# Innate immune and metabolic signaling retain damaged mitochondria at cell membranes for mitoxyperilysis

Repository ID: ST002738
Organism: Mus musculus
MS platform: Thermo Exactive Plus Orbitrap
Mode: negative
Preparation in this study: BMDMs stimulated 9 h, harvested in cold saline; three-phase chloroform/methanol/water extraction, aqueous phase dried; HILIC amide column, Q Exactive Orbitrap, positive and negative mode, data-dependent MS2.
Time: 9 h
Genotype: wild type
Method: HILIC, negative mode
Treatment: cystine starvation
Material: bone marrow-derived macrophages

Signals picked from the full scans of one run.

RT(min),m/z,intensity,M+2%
21.84,563.1606,3.8e4,-
21.88,494.1562,1.2e6,-
21.88,464.1458,5.1e5,-
21.88,544.6795,3.9e5,-
21.88,160.0616,2.7e5,-
21.88,722.7674,1.7e5,-
21.88,514.6691,1.1e5,-
21.88,434.1351,1.1e5,-
21.88,485.1506,9.5e4,-
21.88,455.1407,8.4e4,-
21.88,100.0404,7.9e4,-
21.88,535.6741,7.1e4,-
21.92,539.6879,3.2e5,-
21.92,270.1568,6.8e4,-
21.92,616.2110,5.6e4,-
21.97,542.2196,4.9e5,-
21.97,459.7001,4.2e5,-
21.97,201.1356,8.8e4,-
22.01,134.0473,4.8e5,-
22.01,394.1832,3.4e5,-
22.01,242.1509,3.1e5,-
22.01,356.1033,1.0e5,-
22.01,506.7446,9.8e4,-
22.01,296.0821,7.7e4,-
22.01,202.9496,4.1e4,-
22.05,545.1716,6.7e5,-
22.05,258.1821,3.9e5,-
22.05,595.6963,8.1e4,-
22.09,627.7914,4.2e4,-
22.13,304.1875,4.8e4,-
22.13,230.1509,4.8e4,-
22.18,626.2001,1.6e5,-
22.18,503.1645,8.3e4,-
22.18,467.1879,7.4e4,-
22.22,556.2364,1.4e5,-
22.26,380.1672,5.6e4,-
22.26,92.9279,5.1e4,-
22.30,159.1139,7.3e5,-
22.30,136.8631,5.8e5,-
22.30,579.1628,3.8e5,-
